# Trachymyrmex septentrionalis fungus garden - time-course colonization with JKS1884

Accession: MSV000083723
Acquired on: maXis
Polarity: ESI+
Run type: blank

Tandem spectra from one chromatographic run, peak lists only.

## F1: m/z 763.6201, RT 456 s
mz,intensity
184.0751,100
185.0786,14
186.0787,4
239.2362,6
265.2529,7
313.2733,5
352.2844,6
498.3829,3
500.3929,4
575.4996,4
577.5199,52
578.5209,20
579.5266,6
763.6288,6

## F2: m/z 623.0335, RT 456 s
mz,intensity
289.9442,9
331.9547,13
353.9580,8
393.9695,25
413.9765,19
415.9702,14
455.9855,22
475.9938,26
477.9882,40
540.0062,100
541.0073,10
558.0169,33
620.7097,8
623.0322,93

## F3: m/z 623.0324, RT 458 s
mz,intensity
289.9425,8
331.9536,14
351.9593,11
393.9708,24
413.9757,18
415.9688,15
455.9850,24
475.9924,24
477.9884,42
540.0052,100
541.0076,11
558.0163,39
620.7047,8
623.0338,89

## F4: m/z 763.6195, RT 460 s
mz,intensity
184.0746,100
185.0780,17
239.2375,7
265.2527,6
313.2724,4
339.2882,4
352.2809,6
498.3745,6
500.3925,6
575.5007,4
577.5172,52
578.5191,25
673.5327,5
763.6307,5

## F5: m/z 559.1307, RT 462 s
mz,intensity
223.0636,9
225.0459,9
226.0415,4
227.0398,5
285.0113,5
286.0135,3
287.0071,5
299.0623,4
300.0628,3
301.0581,6
356.0718,3
357.0663,6
358.0672,3
559.1299,100

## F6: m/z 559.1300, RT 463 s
mz,intensity
223.0678,12
224.0601,4
225.0641,8
226.0385,6
227.0418,12
282.0531,4
287.0077,9
299.0542,3
300.0658,6
301.0600,15
302.0747,4
355.0702,4
356.0619,5
559.1345,100

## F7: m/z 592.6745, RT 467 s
mz,intensity
340.3945,1
341.4008,1
590.6575,3
592.6735,100

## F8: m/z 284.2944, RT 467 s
mz,intensity
95.0693,7
107.0917,7
111.0873,6
114.0909,8
116.1150,6
121.0213,7
171.0836,7
182.1079,8
202.1194,7
203.1487,8
214.2291,10
238.2587,5
282.1236,6
284.2923,100

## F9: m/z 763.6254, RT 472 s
mz,intensity
184.0751,100
185.0788,14
186.0796,6
236.1518,4
239.2373,6
265.2525,5
313.2720,4
339.2870,4
498.3810,6
500.3928,7
577.5180,54
578.5226,19
673.5330,6
763.6271,8

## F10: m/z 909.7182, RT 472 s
mz,intensity
146.9837,11
184.0737,55
207.1011,15
282.1823,8
305.9836,15
355.2002,8
440.2451,8
584.3597,11
597.4822,13
780.5977,10
781.5978,100
782.6072,66
783.5990,26
909.7175,15

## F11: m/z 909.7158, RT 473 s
mz,intensity
104.1137,12
146.9858,20
184.0753,50
207.0965,13
286.9906,10
305.9723,26
355.1974,21
501.3742,10
525.3652,15
781.5994,100
782.5985,83
783.5931,16
783.6316,13
909.7142,18

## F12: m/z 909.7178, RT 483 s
mz,intensity
184.0765,26
207.1024,6
270.1440,9
303.9875,7
305.9783,14
306.9896,8
355.1971,11
525.3517,15
573.3787,6
781.5135,8
781.5937,100
782.5997,43
783.6064,11
909.7245,16

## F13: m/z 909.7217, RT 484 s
mz,intensity
184.0756,33
207.0996,11
270.1399,7
305.9810,34
306.9773,10
335.2191,7
440.2471,8
526.3620,8
597.4798,12
781.5948,100
782.6041,52
783.5986,18
891.7063,7
909.7239,7

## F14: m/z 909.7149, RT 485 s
mz,intensity
184.0783,42
207.1007,11
305.9766,30
306.9851,14
307.9842,9
355.1984,13
501.3562,11
525.3553,14
575.4932,11
711.5566,9
781.5959,100
782.5998,76
783.6022,29
909.7104,21

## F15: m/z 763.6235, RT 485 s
mz,intensity
184.0746,100
185.0767,14
186.0804,4
236.1490,7
239.2361,6
265.2512,6
313.2736,5
498.3790,6
500.3943,8
575.4998,5
577.5164,46
578.5242,17
579.5218,4
673.5338,5

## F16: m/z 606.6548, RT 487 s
mz,intensity
95.0889,3
153.1279,3
184.0742,3
213.0767,4
265.2455,4
267.2634,4
282.3175,3
323.3333,8
324.3334,3
326.3687,3
352.3861,7
590.6577,4
604.6398,4
606.6536,100

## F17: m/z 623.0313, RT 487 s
mz,intensity
289.9437,7
331.9539,11
351.9594,10
393.9693,17
413.9768,16
415.9706,13
455.9887,22
475.9933,20
477.9893,49
540.0062,100
541.0084,13
558.0162,35
620.7032,19
623.0338,96

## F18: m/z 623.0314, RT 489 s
mz,intensity
289.9437,9
331.9515,13
351.9586,11
393.9690,24
413.9781,15
415.9741,16
455.9859,23
475.9919,26
477.9886,40
540.0052,100
541.0075,14
558.0187,38
620.7047,22
623.0315,92

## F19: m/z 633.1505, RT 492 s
mz,intensity
223.0650,6
224.0655,3
225.0605,5
285.0092,5
287.0078,4
299.0625,4
300.0629,4
301.0593,5
355.0704,7
356.0695,7
357.0695,10
358.0677,5
361.0268,5
633.1500,100

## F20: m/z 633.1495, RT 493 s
mz,intensity
223.0643,5
224.0668,5
225.0573,9
285.0073,8
286.0094,4
287.0080,4
299.0623,9
300.0624,5
301.0583,7
355.0699,5
356.0713,7
357.0682,12
358.0651,7
633.1487,100

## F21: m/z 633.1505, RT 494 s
mz,intensity
120.9675,6
169.0575,7
184.0730,7
223.0665,16
225.0608,11
227.0497,6
295.3002,9
301.0602,11
326.3785,9
343.0213,7
357.0603,12
359.0304,6
359.0652,6
633.1527,100

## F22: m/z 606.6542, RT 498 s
mz,intensity
95.0938,3
267.2657,8
268.2728,6
284.3370,3
296.3284,8
298.3193,3
323.3315,9
324.3301,4
340.3886,4
341.3910,2
352.3856,5
590.6487,3
604.6615,3
606.6562,100

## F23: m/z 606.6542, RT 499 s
mz,intensity
123.1217,2
267.2706,6
268.2712,3
270.3063,3
284.3387,2
296.3326,4
300.3251,2
323.3288,9
326.3809,3
340.3899,4
341.3915,2
352.3951,4
604.6808,2
606.6534,100

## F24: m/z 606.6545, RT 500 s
mz,intensity
153.0525,3
213.0568,3
267.2732,10
296.3252,8
297.3331,3
323.3313,5
338.3849,3
340.3981,5
352.3959,8
356.3878,3
590.6656,7
591.6544,3
604.6390,8
606.6547,100

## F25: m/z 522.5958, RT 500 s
mz,intensity
133.1139,2
168.0590,2
239.2375,7
242.2855,2
268.3028,5
270.3159,7
284.3273,2
296.3298,7
312.3789,2
367.8205,2
506.5652,4
520.5416,2
520.5847,6
522.5942,100

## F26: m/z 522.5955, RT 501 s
mz,intensity
97.1064,2
143.1086,2
195.0618,2
239.2355,3
240.2389,3
256.3007,2
267.2481,2
270.3150,11
271.3159,2
278.1226,2
296.3332,4
507.3146,2
520.5737,4
522.5955,100

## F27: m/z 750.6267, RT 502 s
mz,intensity
109.1062,15
184.0748,100
236.1487,20
488.3987,44
489.3946,16
491.3749,21
492.3729,19
498.3781,25
499.3827,14
575.5018,20
605.5423,12
606.5516,16
709.5229,13
750.6226,78

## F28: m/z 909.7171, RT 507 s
mz,intensity
184.0753,14
207.1006,5
305.9807,28
306.9814,4
355.1927,4
440.2535,3
501.3544,5
525.3554,8
573.3588,4
780.5880,4
781.5952,100
782.6011,46
783.6006,13
909.7070,11

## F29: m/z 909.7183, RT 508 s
mz,intensity
184.0739,11
207.1013,7
305.9814,19
306.9837,4
501.3507,7
502.3609,4
525.3502,10
526.3558,5
597.4778,5
780.5958,4
781.5954,100
782.6006,47
783.6114,16
909.7096,10

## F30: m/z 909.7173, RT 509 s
mz,intensity
184.0766,6
207.0968,7
208.1051,3
305.9799,29
355.1981,4
447.3475,4
501.3483,7
525.3550,10
575.5085,4
597.3710,4
781.5944,100
782.5987,52
783.5984,13
909.7199,8

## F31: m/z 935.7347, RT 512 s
mz,intensity
184.0756,13
207.1022,10
433.2192,8
527.3697,14
599.3956,6
599.4281,6
623.5020,8
656.4967,7
695.4708,6
807.6090,100
808.6082,63
809.6202,26
810.6114,8
935.7466,13

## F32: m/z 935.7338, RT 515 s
mz,intensity
184.0700,12
186.0885,5
207.0987,8
525.3507,4
527.3712,10
597.3773,7
624.4971,5
713.5018,5
806.6028,8
807.6127,100
808.6136,45
809.6418,12
810.6455,4
935.7253,13

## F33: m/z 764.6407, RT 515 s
mz,intensity
184.0747,100
185.0769,11
236.1514,16
239.2363,9
265.2569,9
498.3781,15
500.3947,10
502.4067,14
575.5051,9
576.5048,21
577.5154,66
578.5235,36
762.6194,21
764.6434,34

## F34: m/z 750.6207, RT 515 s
mz,intensity
184.0760,100
185.0775,25
467.3708,15
470.3754,14
473.3600,17
488.3910,34
489.3910,15
491.3760,39
492.3729,30
498.3759,23
575.5076,22
576.5049,23
747.6226,16
750.6229,88

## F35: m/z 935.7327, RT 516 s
mz,intensity
184.0723,4
207.1029,5
268.0057,5
454.3087,4
525.3541,9
527.3787,7
623.5079,7
697.4827,5
806.5973,10
807.6098,100
808.6118,51
809.6243,13
810.6163,5
935.7308,14

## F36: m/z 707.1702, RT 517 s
mz,intensity
223.0659,7
225.0481,4
225.0590,4
299.0620,7
300.0612,5
301.0600,6
355.0695,8
356.0687,8
357.0678,11
358.0683,3
359.0285,5
360.0279,4
361.0255,7
707.1694,100

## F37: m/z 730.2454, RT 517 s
mz,intensity
135.1151,9
184.0746,57
294.3112,10
299.0617,10
307.3029,13
339.2896,100
340.2933,23
355.0683,24
356.0726,10
359.0283,18
392.2884,12
589.5577,21
590.5527,10
591.5732,10

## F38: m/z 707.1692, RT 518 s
mz,intensity
223.0663,9
224.0658,4
225.0479,5
285.0107,5
299.0615,10
300.0635,7
301.0594,6
355.0690,7
356.0700,9
357.0697,13
359.0266,5
360.0294,6
361.0241,6
707.1690,100

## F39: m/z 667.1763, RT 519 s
mz,intensity
149.0499,20
167.0562,31
225.0438,59
239.0935,50
285.0097,21
299.0636,20
303.0258,16
359.0292,100
360.0311,46
361.0221,14
418.9921,13
622.0267,26
663.7183,13
664.7293,32

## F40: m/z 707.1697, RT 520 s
mz,intensity
167.0582,8
223.0661,9
225.0597,7
285.0074,8
299.0577,9
303.0185,6
355.0649,10
356.0716,5
357.0683,16
358.0685,7
359.0307,7
360.0235,6
361.0262,7
707.1719,100

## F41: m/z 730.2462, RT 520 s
mz,intensity
184.0751,43
265.2535,5
307.3000,8
308.2983,5
339.2876,100
340.2919,26
392.2942,14
393.2955,10
473.3600,6
575.5038,6
589.5550,47
590.5608,15
591.5608,15
592.5502,5

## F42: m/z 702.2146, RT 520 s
mz,intensity
184.0768,42
223.0648,68
225.0428,28
281.0495,22
285.0119,28
299.0641,96
300.0624,27
303.0219,20
355.0675,100
356.0689,27
357.0660,23
359.0279,67
371.1016,20
429.0852,31

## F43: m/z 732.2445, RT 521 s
mz,intensity
97.1063,11
149.1373,8
184.0751,45
236.1456,7
265.2542,8
339.2872,100
340.2918,22
392.2947,9
474.3754,12
575.4982,7
589.5576,14
590.5648,10
591.5366,11
592.5573,7

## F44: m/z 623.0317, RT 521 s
mz,intensity
289.9430,9
331.9508,11
351.9576,11
393.9696,23
413.9751,16
415.9733,15
455.9882,20
475.9924,25
477.9896,40
540.0062,100
541.0053,11
558.0168,29
620.7073,50
623.0336,85

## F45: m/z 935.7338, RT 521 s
mz,intensity
207.0978,9
415.1693,4
471.2436,7
503.3668,4
525.3497,7
527.3740,9
528.3025,4
623.4984,4
653.4355,6
806.6100,8
807.6114,100
808.6192,52
809.6064,17
935.7280,12

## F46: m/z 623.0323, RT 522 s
mz,intensity
331.9546,12
351.9611,8
393.9694,19
413.9787,16
415.9711,12
455.9882,19
457.9836,8
475.9936,23
477.9890,33
540.0058,100
541.0080,12
558.0162,30
620.7056,48
623.0324,92

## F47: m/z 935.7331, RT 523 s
mz,intensity
184.0747,8
207.0983,20
525.3547,11
526.3538,5
527.3676,15
598.3905,5
623.4851,4
655.4527,6
708.4739,4
807.6104,100
808.6157,44
809.6328,15
917.7193,4
935.7354,10

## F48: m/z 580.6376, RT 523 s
mz,intensity
149.1366,5
268.2990,11
284.3322,6
296.3302,13
300.3270,5
324.3571,13
325.3447,6
352.3938,13
353.4010,5
562.6290,11
577.5258,5
578.5522,8
578.6492,100
580.6360,95

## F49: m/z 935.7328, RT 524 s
mz,intensity
207.1008,6
305.1357,4
355.2024,4
525.3551,6
526.3630,4
527.3727,10
601.5142,5
623.5048,4
750.5255,4
806.5829,5
807.6099,100
808.6127,52
809.6218,15
935.7433,12

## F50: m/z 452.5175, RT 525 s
mz,intensity
124.0810,2
132.1418,2
187.0387,3
200.2306,2
228.2676,2
280.2929,2
284.3276,4
300.2709,2
300.3214,15
301.3283,3
312.3670,2
345.1419,2
398.4244,2
452.5156,100

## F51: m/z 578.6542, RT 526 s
mz,intensity
95.0902,4
109.1103,5
111.1220,4
267.2624,4
268.3009,8
270.3125,6
284.3317,6
296.3314,18
324.3649,8
326.3751,4
352.3921,5
562.6339,5
576.6456,17
578.6545,100

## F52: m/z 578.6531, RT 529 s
mz,intensity
256.3003,3
268.3003,6
270.3086,4
295.3000,5
296.3372,6
300.3279,7
324.3625,15
325.3738,5
326.3770,11
338.3764,3
352.3915,7
562.6191,4
576.6441,22
578.6545,100

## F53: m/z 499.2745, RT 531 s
mz,intensity
123.1248,3
180.1004,3
187.1368,2
201.1001,2
226.9491,2
268.3036,3
300.3293,9
301.3265,3
312.3564,2
326.3306,3
495.5642,3
496.5679,12
497.5610,3
499.2702,100

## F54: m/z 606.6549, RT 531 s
mz,intensity
267.2688,8
296.3311,9
298.3149,2
300.3264,2
323.2946,1
323.3306,3
324.3372,2
352.3920,6
356.3860,2
590.6478,3
591.6700,2
604.6256,4
604.6606,5
606.6556,100

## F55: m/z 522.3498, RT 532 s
mz,intensity
239.2354,13
268.3020,15
270.3141,30
271.3150,13
284.3380,17
296.3334,10
299.0587,11
328.3594,12
366.1659,15
422.2324,9
427.3036,11
519.2592,13
519.3152,11
520.5826,100

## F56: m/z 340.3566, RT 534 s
mz,intensity
142.1251,7
159.1610,6
206.0100,5
249.1434,5
267.0775,6
280.2675,6
282.3081,7
297.1555,6
340.3553,100

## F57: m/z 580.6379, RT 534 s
mz,intensity
95.0930,6
267.2591,6
268.3012,7
296.3012,4
296.3346,14
324.3622,13
326.3728,4
340.3946,4
352.3905,12
562.6262,8
563.6285,4
578.5195,6
578.6412,100
580.6359,79

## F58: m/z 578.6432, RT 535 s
mz,intensity
239.2338,5
268.3019,7
270.3130,8
296.3303,10
299.2992,4
300.3264,7
324.3625,16
325.3629,4
326.3763,7
352.3944,5
353.3938,4
563.6349,5
576.6420,10
578.6517,100

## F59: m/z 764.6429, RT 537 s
mz,intensity
184.0762,100
185.0773,13
197.1256,13
236.1492,18
265.2541,12
498.3849,21
500.3982,29
502.4089,41
503.4175,14
576.5195,14
577.5193,43
578.5305,20
762.6379,16
764.6437,89

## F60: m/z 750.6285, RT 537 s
mz,intensity
164.0120,13
184.0751,23
236.1533,21
314.2754,10
467.3773,12
488.3925,63
489.4016,31
491.3712,40
492.3644,12
498.3770,23
500.3933,14
575.4974,11
709.5165,10
750.6254,100

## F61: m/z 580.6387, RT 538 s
mz,intensity
239.2386,5
268.2998,13
282.2763,5
295.3046,5
296.3304,19
297.3315,4
300.3188,5
324.3603,13
325.3134,5
352.3918,6
353.3943,6
562.6255,5
578.6567,100
580.6356,83

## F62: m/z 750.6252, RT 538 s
mz,intensity
95.0910,13
184.0737,39
236.1489,12
237.1473,10
291.2285,10
470.3909,9
480.3831,13
488.3998,57
489.3980,14
491.3777,11
492.3728,19
498.3628,13
575.5144,12
750.6224,100

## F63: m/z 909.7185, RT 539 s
mz,intensity
163.1091,6
207.0973,13
259.2049,6
277.2158,5
305.9783,18
355.1935,8
525.3540,9
575.4999,8
584.3578,6
597.4918,8
781.5957,100
782.6017,65
783.5964,22
909.7198,14

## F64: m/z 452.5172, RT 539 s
mz,intensity
144.1748,1
172.2049,1
187.0357,2
198.2281,2
200.2365,3
201.2488,1
228.2766,1
256.2877,2
258.1707,2
282.3170,4
284.3303,3
300.3263,51
301.3326,5
452.5174,100

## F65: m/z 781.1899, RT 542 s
mz,intensity
184.0751,24
223.0640,11
285.0108,7
299.0610,14
301.0599,6
355.0694,14
356.0716,10
357.0669,15
358.0655,6
359.0269,9
360.0275,6
361.0260,7
372.1025,6
781.1892,100

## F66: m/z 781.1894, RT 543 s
mz,intensity
146.9863,8
184.0755,70
208.0001,7
223.0640,9
224.0653,13
299.0588,19
300.0633,12
301.0584,11
302.0640,6
303.0182,8
355.0690,15
356.0730,14
357.0670,19
781.1914,100

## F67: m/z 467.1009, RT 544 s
mz,intensity
101.0694,4
125.0567,4
151.0420,4
173.1164,4
212.2413,3
299.0585,5
329.1676,4
347.3340,4
356.3947,4
361.0271,5
464.5140,6
465.2221,5
465.5205,4
467.0996,100

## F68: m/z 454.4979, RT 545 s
mz,intensity
113.0626,2
171.0155,1
187.0366,3
282.3193,7
283.3121,2
284.3255,3
300.3254,100
301.3278,24
302.3266,2
328.3571,2
338.3738,4
400.4150,2
452.4316,2
452.5195,43

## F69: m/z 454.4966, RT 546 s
mz,intensity
187.0375,4
188.0391,1
200.2390,2
282.3200,4
283.3152,1
284.3251,2
300.3252,100
301.3298,18
302.3300,2
310.3571,1
329.3593,2
338.3806,4
366.4019,1
452.5177,39

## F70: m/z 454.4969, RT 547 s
mz,intensity
187.0405,3
201.2459,2
256.2998,2
282.3137,8
283.3130,1
284.3311,1
300.2776,1
300.3248,100
301.3296,17
326.3825,1
338.3756,5
400.4065,2
452.4568,2
452.5175,32

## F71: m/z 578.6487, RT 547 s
mz,intensity
267.2566,4
267.2755,6
268.2992,6
270.3101,6
284.3298,6
296.2582,5
296.3298,11
300.3290,10
324.3591,10
326.3729,3
352.3924,5
562.6219,4
576.6393,18
578.6544,100

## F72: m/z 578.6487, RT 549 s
mz,intensity
267.2730,7
268.2943,8
270.3132,10
272.2989,5
282.2745,6
296.3288,16
300.3257,11
324.3624,5
326.3787,10
327.3836,5
353.3946,5
562.6287,11
576.6434,19
578.6516,100

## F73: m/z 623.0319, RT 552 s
mz,intensity
289.9436,9
331.9514,11
351.9579,8
393.9698,21
413.9770,14
415.9736,14
455.9859,19
475.9929,26
477.9904,40
540.0061,100
541.0079,12
558.0173,35
620.7053,82
623.0314,93

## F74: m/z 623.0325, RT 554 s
mz,intensity
287.9481,8
289.9443,11
331.9531,14
393.9694,23
413.9768,16
415.9744,12
455.9855,23
475.9879,21
477.9882,39
540.0074,100
541.0048,14
558.0176,38
620.7067,96
623.0339,81

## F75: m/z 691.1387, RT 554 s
mz,intensity
223.0638,9
224.0668,2
225.0518,4
285.0116,4
298.0827,2
299.0645,8
300.0618,5
301.0612,8
355.0704,7
356.0686,7
357.0646,5
359.0285,2
361.0224,3
691.1378,100

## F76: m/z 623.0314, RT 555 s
mz,intensity
331.9535,12
351.9590,10
393.9711,23
413.9743,18
415.9733,15
455.9851,19
457.9801,10
475.9948,25
477.9881,39
540.0051,100
541.0126,11
558.0160,34
620.7056,98
623.0327,87

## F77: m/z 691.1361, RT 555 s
mz,intensity
223.0611,6
224.0705,5
225.0393,8
299.0539,4
300.0594,9
301.0262,4
301.0536,7
355.0697,10
356.0710,6
358.0736,4
575.5055,4
597.4856,4
689.4975,6
691.1359,100

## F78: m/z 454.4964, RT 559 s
mz,intensity
282.3146,4
300.3252,100
301.3281,16
302.3346,3
338.3774,1
452.5180,14

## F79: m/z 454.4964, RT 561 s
mz,intensity
200.2361,1
282.3155,7
283.3179,2
300.3252,100
301.3295,20
302.3335,3
338.3788,1
452.5172,13

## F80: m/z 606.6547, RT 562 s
mz,intensity
267.2721,5
268.2725,2
270.3184,2
282.3155,3
284.3232,2
296.3270,4
323.3297,5
340.3970,2
352.3932,7
356.3851,2
590.6570,5
591.6501,2
604.6478,3
606.6552,100

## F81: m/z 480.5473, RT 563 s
mz,intensity
100.1220,2
156.9910,1
228.2687,3
229.2735,2
284.2967,2
284.3293,2
310.3415,2
328.3193,2
328.3563,26
329.3582,5
356.3828,2
438.5084,2
477.3010,2
480.5481,100

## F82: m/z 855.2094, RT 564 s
mz,intensity
223.0632,5
299.0607,10
300.0601,5
301.0596,5
355.0679,18
356.0699,14
357.0668,14
358.0649,5
359.0266,9
360.0268,6
361.0269,5
371.0968,7
431.0829,5
855.2054,100

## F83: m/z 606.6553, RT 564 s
mz,intensity
267.2717,7
284.3396,3
296.3267,6
297.3317,2
323.3326,8
328.3628,2
339.3737,1
340.3917,1
352.3918,9
590.6578,3
591.6521,4
604.6463,5
604.6732,4
606.6544,100

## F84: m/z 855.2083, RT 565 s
mz,intensity
223.0649,6
285.0088,5
299.0613,11
300.0627,6
301.0582,5
355.0679,17
356.0691,14
357.0681,13
358.0674,5
359.0279,10
360.0278,5
361.0247,6
371.1011,5
855.2075,100

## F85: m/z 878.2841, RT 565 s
mz,intensity
297.0822,36
299.0630,19
300.0577,17
355.0685,53
356.0662,24
359.0266,36
359.0529,39
371.1046,27
429.0907,16
433.0709,35
467.1010,35
541.1187,100
542.1222,54
543.1076,18

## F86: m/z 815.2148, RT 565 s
mz,intensity
167.0562,44
221.0869,16
225.0456,33
239.0974,73
285.0120,25
299.0619,100
300.0631,36
301.0562,20
303.0210,17
355.0701,99
356.0718,34
359.0300,25
415.0335,18
418.9964,19

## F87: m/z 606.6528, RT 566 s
mz,intensity
267.2652,8
296.3349,4
323.3322,4
324.3301,3
324.3595,1
326.3801,2
338.3765,2
340.3885,3
341.3903,1
352.3926,9
590.6579,4
591.5989,1
604.6687,4
606.6542,100

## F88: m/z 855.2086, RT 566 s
mz,intensity
223.0651,10
285.0133,8
299.0650,9
300.0696,7
301.0613,14
355.0676,23
356.0637,11
357.0697,18
358.0645,10
359.0267,17
360.0236,12
361.0238,12
373.0911,9
855.2065,100

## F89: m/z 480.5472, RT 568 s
mz,intensity
201.2529,2
249.1055,2
255.1639,2
284.3251,3
310.3474,3
313.3694,2
328.3547,23
329.3560,3
338.3829,2
356.3952,2
357.3855,4
423.2307,2
478.5400,2
480.5479,100

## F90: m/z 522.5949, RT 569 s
mz,intensity
125.1351,2
239.2344,4
267.2697,3
268.2979,2
270.3182,3
271.3110,3
284.3376,2
296.3349,5
328.3584,4
352.3931,2
356.3967,3
468.4419,1
520.5799,7
522.5955,100

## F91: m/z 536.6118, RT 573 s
mz,intensity
149.0484,1
167.0576,4
225.0437,1
239.0949,1
281.0503,2
284.3308,3
299.0614,13
300.0617,3
301.0594,2
344.9762,3
359.0265,1
415.0363,2
534.5948,2
536.6116,100
